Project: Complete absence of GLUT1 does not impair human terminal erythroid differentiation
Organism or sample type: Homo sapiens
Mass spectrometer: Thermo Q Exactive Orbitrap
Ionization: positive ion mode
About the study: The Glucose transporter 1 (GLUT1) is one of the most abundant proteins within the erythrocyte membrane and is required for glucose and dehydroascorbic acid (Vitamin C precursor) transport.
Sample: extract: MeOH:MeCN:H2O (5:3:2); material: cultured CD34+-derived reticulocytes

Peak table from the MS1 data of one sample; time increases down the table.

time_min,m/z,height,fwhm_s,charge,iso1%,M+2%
1.63,122.0603,1.1e4,8,-,-,-
1.63,243.0262,1.0e4,4,-,-,-
1.63,183.1379,8.9e3,16,-,-,-
1.64,186.9561,1.7e5,41,-,-,-
1.64,344.0584,1.6e5,3,1,11,-
1.64,304.0659,1.4e5,3,1,12,-
1.64,102.1283,6.6e4,7,-,-,-
1.64,279.1587,5.7e4,76,-,-,-
1.64,286.0554,5.0e4,3,-,-,-
1.64,176.9717,4.4e4,47,-,-,-
1.64,276.0711,3.8e4,3,-,-,-
1.64,171.9928,3.6e4,49,-,-,-
1.64,142.9619,3.1e4,52,-,-,-
1.64,236.9383,2.8e4,40,-,-,-
1.64,161.9695,2.7e4,51,-,-,-
1.64,322.9924,2.3e4,14,-,-,-
1.64,258.0604,1.9e4,4,-,-,-
1.64,375.9957,1.8e4,2,-,-,-
1.64,126.9555,1.8e4,54,-,-,-
1.64,159.9618,1.6e4,39,-,-,-
1.64,163.9649,1.3e4,32,-,-,-
1.64,341.0031,1.1e4,4,-,-,-
1.64,175.0237,1.1e4,6,-,-,-
1.64,555.1757,1.1e4,26,-,-,-
1.64,139.0025,9.5e3,3,-,-,-
1.64,131.9743,1.2e5,53,-,-,-
1.64,200.9721,7.9e4,53,-,-,-
1.64,234.0972,2.9e4,6,-,-,-
1.64,88.1128,1.7e4,7,-,-,-
1.64,200.2007,1.5e4,50,-,-,-
1.64,140.1070,1.5e4,4,-,-,-
1.64,245.0919,1.4e4,5,-,-,-
1.64,184.9608,1.2e4,17,-,-,-
1.64,146.9611,1.2e4,22,-,-,-
1.64,97.0100,1.2e4,37,-,-,-
1.64,239.2367,9.9e3,3,-,-,-
1.65,203.2230,2.4e5,3,1,10,-
1.65,210.1124,9.6e4,3,-,-,-
1.65,240.1803,7.3e4,2,-,-,-
1.65,202.1074,6.5e4,5,-,-,-
1.65,129.1388,4.5e4,4,-,-,-
1.65,88.0049,4.4e4,58,-,-,-
1.65,222.0985,4.2e4,2,-,-,-
1.65,263.1024,3.7e4,7,-,-,-
1.65,116.1437,3.1e4,3,-,-,-
1.65,184.0968,3.0e4,3,-,-,-
1.65,85.0893,2.8e4,3,-,-,-
1.65,169.9774,2.2e4,10,-,-,-
1.65,150.0266,1.9e4,57,-,-,-
1.65,135.0029,1.2e4,17,-,-,-
1.65,88.5038,1.1e4,9,-,-,-
1.66,178.1226,2.4e5,2,-,-,-
1.66,247.1664,2.1e5,2,-,-,-
1.66,485.3581,2.0e5,2,1,27,-
1.66,233.1494,4.0e4,3,-,-,-
1.66,173.0783,3.8e4,4,-,-,-
1.66,208.1332,2.8e4,3,-,-,-
1.66,93.6025,2.0e4,2,-,-,-
1.66,176.0705,1.4e4,2,-,-,-
1.67,184.0581,8.4e4,5,-,-,-
1.67,236.1280,3.7e4,3,-,-,-
1.67,89.0026,1.8e4,48,-,-,-
1.67,87.5064,1.8e4,3,-,-,-
1.68,827.9219,2.0e5,1,3,146,-
1.68,709.9343,2.0e5,1,-,-,-
1.68,710.0777,1.8e5,1,-,-,-
1.68,710.2209,1.5e5,2,-,-,-
1.68,709.7909,1.5e5,1,-,-,-
1.68,258.1700,1.2e5,1,-,-,-
1.68,193.1386,1.1e5,3,-,-,-
1.68,232.1543,8.6e4,2,-,-,-
1.68,230.1401,7.9e4,2,-,-,-
1.68,392.1485,5.7e4,2,-,-,-
1.68,162.0762,5.2e4,5,-,-,-
1.68,100.0117,4.4e4,46,-,-,-
1.68,231.0839,4.0e4,3,-,-,-
1.68,69.0456,4.0e4,63,-,-,-
1.68,250.1438,3.5e4,2,-,-,-
1.68,120.0812,3.2e4,5,-,-,-
1.68,166.0864,3.0e4,3,-,-,-
1.68,232.9801,2.1e4,4,-,-,-
1.68,189.1234,1.9e4,2,-,-,-
1.68,304.1505,2.3e5,2,-,-,-
1.68,223.4877,2.2e5,2,3,39,-
1.68,394.1644,1.3e5,2,-,-,-
1.68,235.1856,1.0e5,2,-,-,-
1.68,157.0836,9.6e4,2,-,-,-
1.68,229.1549,7.0e4,2,-,-,-
1.68,170.0814,6.9e4,2,-,-,-
1.68,122.0968,4.9e4,3,-,-,-
1.68,199.9877,3.5e4,32,-,-,-
1.68,445.1386,3.2e4,2,-,-,-
1.68,143.0943,3.2e4,2,-,-,-
1.69,77.9996,1.8e5,17,-,-,-
1.69,284.1859,1.2e5,1,-,-,-
1.69,177.1124,1.1e5,3,-,-,-
1.69,569.1829,1.1e5,1,-,-,-
1.69,132.1022,9.4e4,2,-,-,-
1.69,89.0605,8.6e4,2,-,-,-
1.69,200.0920,7.9e4,3,-,-,-
1.69,407.1300,6.2e4,2,-,-,-
1.69,241.1534,6.1e4,2,-,-,-
1.69,111.0446,6.0e4,2,-,-,-
1.69,151.0966,5.8e4,4,-,-,-
1.69,654.2082,5.7e4,2,-,-,-
1.69,123.1172,5.3e4,5,-,-,-
1.69,86.0972,4.3e4,5,-,-,-
1.69,150.1279,3.1e4,3,-,-,-
1.69,127.1119,2.8e4,62,-,-,-
1.69,96.5153,2.3e4,45,-,-,-
1.69,91.0067,2.2e4,3,-,-,-
1.69,126.9676,2.1e4,53,-,-,-
1.69,182.0815,2.0e4,4,-,-,-
1.69,116.9623,2.0e4,21,-,-,-
1.69,98.9620,1.8e4,9,-,-,-
1.70,305.1573,2.3e5,1,-,-,-
1.70,300.7007,2.0e5,2,-,-,-
1.70,231.1706,2.0e5,2,-,-,-
1.70,599.3909,1.3e5,1,-,-,-
1.70,272.1802,1.1e5,2,-,-,-
1.70,144.0810,1.0e5,2,-,-,-
1.70,244.0820,7.4e4,1,-,-,-
1.70,226.0714,6.5e4,2,-,-,-
1.70,206.0451,6.3e4,2,-,-,-
1.70,180.1021,4.1e4,3,-,-,-
1.70,231.1203,3.1e4,3,-,-,-
1.70,267.1564,2.1e4,33,-,-,-
1.70,83.0500,2.1e4,3,-,-,-
1.70,133.9747,2.0e4,15,-,-,-
1.70,195.9934,1.7e4,50,-,-,-
1.70,350.2070,2.1e5,1,-,-,-
1.70,140.0708,1.3e5,2,-,-,-
1.70,97.5149,9.4e4,44,-,-,-
1.70,99.0142,9.3e4,37,-,-,-
1.70,90.0090,5.7e4,6,-,-,-
1.70,119.0140,2.1e4,12,-,-,-
1.71,246.1702,1.9e5,1,-,-,-
1.71,135.1018,1.4e5,2,-,-,-
1.71,152.0708,1.1e5,3,-,-,-
1.71,151.0244,7.0e4,3,-,-,-
1.71,143.1068,6.0e4,2,-,-,-
1.71,110.0606,5.4e4,2,-,-,-
1.71,183.0997,5.1e4,2,-,-,-
1.71,382.2720,3.1e4,2,-,-,-
1.71,381.2596,2.7e4,2,-,-,-
1.72,240.1232,1.9e5,2,-,-,-
1.72,228.0868,1.2e5,2,-,-,-
1.72,97.0655,1.2e5,2,-,-,-
1.72,99.0811,1.1e5,3,-,-,-
1.72,144.0657,9.7e4,5,-,-,-
1.72,225.1098,5.5e4,2,-,-,-
1.72,168.0657,5.0e4,2,-,-,-
1.72,441.1440,4.8e4,2,-,-,-
1.72,139.0755,3.0e4,4,-,-,-
1.72,107.0861,3.0e4,2,-,-,-
1.72,178.9905,2.1e4,41,-,-,-
1.73,159.0837,2.2e5,4,-,-,-
1.73,138.0551,2.1e5,2,-,-,-
1.73,166.0501,2.0e5,2,-,-,-
1.73,253.1646,8.7e4,2,-,-,-
1.73,199.0752,8.5e4,70,-,-,-
1.73,658.3591,7.1e4,1,-,-,-
1.73,258.0974,5.9e4,2,-,-,-
1.74,721.3354,2.4e5,1,-,-,-
1.74,658.6983,2.4e5,2,-,-,-
1.74,658.6550,2.1e5,2,-,-,-
1.74,658.6117,1.9e5,2,-,-,-
1.74,688.5935,1.8e5,2,-,-,-
1.74,631.1285,1.7e5,1,-,-,-
1.74,688.5472,1.7e5,2,-,-,-
1.74,631.3786,1.5e5,1,-,-,-
1.74,658.5671,1.5e5,2,-,-,-
1.74,658.8278,1.5e5,1,-,-,-
1.74,688.4103,1.3e5,1,-,-,-
1.74,631.1692,1.1e5,1,-,-,-
1.74,721.1458,1.1e5,1,3,95,-
1.74,688.6389,1.1e5,2,-,-,-
1.74,688.7751,8.7e4,2,-,-,-
1.74,584.3569,8.2e4,2,-,-,-
1.74,721.0991,7.9e4,1,-,-,-
1.74,606.3699,7.8e4,2,-,-,-
1.74,721.5733,6.9e4,1,-,-,-
1.74,688.3200,6.0e4,1,-,-,-
1.74,721.1931,2.3e5,1,-,-,-
1.74,797.1065,2.1e5,2,-,-,-
1.74,721.2403,2.1e5,1,-,-,-
1.74,757.4023,1.7e5,1,-,-,-
1.74,757.3522,1.6e5,2,-,-,-
1.74,757.2025,1.6e5,2,-,-,-
1.74,688.4564,1.5e5,2,-,-,-
1.74,757.4522,1.1e5,2,-,-,-
1.74,436.2116,1.0e5,1,-,-,-
1.74,658.4800,9.8e4,2,-,-,-
1.74,721.5262,8.9e4,1,-,-,-
1.74,688.3662,8.5e4,1,-,-,-
1.74,760.5354,8.3e4,2,-,-,-
1.74,760.3110,5.2e4,3,-,-,-
1.74,658.4385,4.9e4,3,-,-,-
1.74,650.8975,3.6e4,4,-,-,-
1.75,434.1958,1.8e5,2,-,-,-
